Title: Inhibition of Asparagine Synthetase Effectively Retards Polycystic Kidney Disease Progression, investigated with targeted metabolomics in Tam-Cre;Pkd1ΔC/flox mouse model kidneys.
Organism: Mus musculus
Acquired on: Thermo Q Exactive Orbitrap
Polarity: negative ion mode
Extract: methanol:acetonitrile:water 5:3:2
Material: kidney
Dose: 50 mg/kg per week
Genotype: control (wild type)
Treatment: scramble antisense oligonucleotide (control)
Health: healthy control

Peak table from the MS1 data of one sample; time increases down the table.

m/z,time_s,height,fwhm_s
141.017,1,4.3e5,2
80.917,2,4.4e5,3
74.025,2,3.4e5,5
112.986,2,9.4e4,6
97.041,3,1.9e5,1
86.025,3,1.9e5,2
89.024,3,1.6e5,4
69.009,3,1.2e5,3
115.051,3,3.2e5,2
97.041,4,2.0e5,5
86.025,4,1.8e5,1
86.025,6,1.8e5,4
99.020,6,1.5e5,6
80.917,6,4.5e5,4
115.051,6,3.1e5,6
69.009,6,1.3e5,4
109.041,6,1.2e5,4
103.004,6,1.2e5,7
115.040,6,9.4e4,8
98.025,6,3.3e5,1
121.030,6,9.1e4,4
74.025,7,3.3e5,2
127.001,7,2.4e5,3
134.895,7,2.3e5,2
89.024,7,1.6e5,2
126.965,8,5.6e5,4
187.010,8,9.7e4,25
98.025,8,3.3e5,1
99.020,8,1.4e5,3
112.986,8,9.4e4,4
75.009,9,4.4e5,17
121.030,9,9.6e4,4
80.917,9,4.3e5,1
127.001,9,2.5e5,1
97.041,9,2.0e5,2
69.009,9,1.3e5,9
98.025,11,3.8e5,6
74.025,11,3.6e5,4
127.001,11,2.5e5,2
97.041,11,2.0e5,1
86.025,11,1.9e5,4
85.004,11,1.8e5,2
99.020,11,1.6e5,6
109.041,11,1.1e5,2
103.004,11,1.1e5,6
147.959,11,1.1e5,10
116.035,11,1.0e5,15
80.917,11,4.5e5,3
126.965,12,5.4e5,5
97.041,12,2.0e5,2
115.040,12,9.5e4,5
74.025,12,3.3e5,3
68.014,13,2.8e5,10
188.972,13,7.9e4,13
112.986,13,1.0e5,5
121.030,13,9.1e4,2
115.076,13,7.4e4,6
85.004,14,1.6e5,5
127.001,14,2.4e5,4
134.895,14,2.2e5,8
141.017,15,4.5e5,2
80.917,16,4.6e5,5
98.025,16,3.6e5,5
74.025,16,3.1e5,1
86.025,16,1.9e5,7
103.004,16,1.1e5,5
99.020,16,1.5e5,3
109.041,16,1.4e5,6
126.965,17,5.6e5,3
127.001,17,2.3e5,1
74.025,17,3.3e5,1
89.024,17,1.6e5,2
134.895,17,1.9e5,4
97.041,17,1.9e5,2
121.030,17,9.2e4,5
115.051,17,3.3e5,11
85.004,18,1.7e5,4
89.024,18,1.5e5,1
147.959,18,1.0e5,1
74.025,18,3.2e5,1
127.001,18,2.5e5,3
109.041,19,1.2e5,2
89.024,19,1.6e5,3
99.020,19,1.4e5,1
98.025,19,3.3e5,1
74.025,20,3.3e5,2
74.025,21,3.5e5,2
99.020,21,1.4e5,2
98.025,21,3.2e5,1
69.009,21,1.3e5,3
85.004,21,1.8e5,7
121.030,21,8.8e4,1
99.020,22,1.4e5,1
126.965,22,5.6e5,2
127.001,22,2.5e5,2
134.895,22,1.8e5,5
80.917,22,4.5e5,3
86.025,22,1.9e5,4
115.051,23,3.4e5,2
69.009,23,1.3e5,2
112.986,23,1.0e5,11
97.041,23,1.9e5,5
177.968,23,1.4e5,2
141.017,23,4.2e5,2
74.025,23,3.3e5,2
177.968,24,1.5e5,2
121.030,24,8.5e4,2
126.965,24,5.4e5,2
115.051,24,3.2e5,4
86.025,24,1.9e5,4
188.972,24,8.3e4,13
89.024,24,1.7e5,4
87.009,24,8.6e4,10
75.009,25,4.1e5,3
69.009,25,1.3e5,2
98.025,25,3.4e5,6
109.041,25,1.2e5,4
121.030,25,9.5e4,2
236.971,25,2.9e5,10
97.041,26,2.0e5,3
89.024,26,1.5e5,4
134.895,26,1.3e5,2
109.041,26,1.0e5,2
126.965,26,5.4e5,2
72.009,26,2.0e5,17
80.917,27,4.4e5,2
177.968,27,1.6e5,3
93.021,27,9.8e4,20
75.009,27,3.8e5,2
115.076,28,8.2e4,12
97.041,28,1.8e5,1
86.025,28,1.8e5,1
134.895,29,1.6e5,2
69.009,29,1.4e5,2
109.041,29,1.1e5,1
126.965,29,5.6e5,2
98.025,29,3.5e5,3
68.014,29,3.1e5,15
85.004,29,1.7e5,3
235.974,29,5.7e5,22
99.020,29,1.5e5,7
174.955,29,1.5e5,11
176.970,29,7.6e4,10
127.001,30,2.5e5,9
87.009,30,7.7e4,4
177.968,30,1.7e5,4
126.965,30,5.3e5,1
134.895,30,1.6e5,2
220.960,30,2.0e5,14
99.020,30,1.5e5,1
174.955,31,1.5e5,2
121.030,31,9.4e4,9
222.956,31,8.4e4,13
175.025,31,1.2e5,1
80.917,32,4.8e5,6
563.044,32,9.2e4,2
653.155,32,8.0e4,2
610.113,32,7.0e4,2
280.450,32,6.8e5,2
371.538,32,5.5e5,2
579.027,32,5.1e5,2
280.949,32,4.1e5,2
326.074,32,3.3e5,2
289.010,32,2.8e5,2
281.448,32,2.8e5,2
369.590,32,2.1e5,2
304.553,32,1.9e5,2
462.067,32,1.8e5,2
289.068,32,1.4e5,2
621.929,32,1.3e5,2
482.961,32,9.4e4,4
576.665,32,6.5e4,2
85.029,32,7.1e5,1
87.009,32,3.1e5,1
328.942,32,2.2e5,2
360.965,32,1.8e5,2
356.387,32,1.5e5,2
314.927,32,1.4e5,1
561.908,32,1.1e5,1
95.025,32,1.1e5,30
106.041,32,9.6e4,24
362.960,32,8.2e4,1
271.057,32,7.1e4,3
402.995,33,5.9e5,3
494.886,33,3.8e5,1
147.030,33,3.8e5,1
196.976,33,3.7e5,2
496.881,33,3.4e5,1
667.064,33,3.3e5,2
250.932,33,2.4e5,2
338.989,33,2.2e5,3
247.438,33,2.1e5,2
158.939,33,1.6e5,3
554.907,33,1.4e5,1
362.880,33,1.4e5,2
288.950,33,1.3e5,2
206.943,33,1.3e5,3
296.938,33,1.2e5,2
364.876,33,1.2e5,2
556.903,33,9.8e4,2
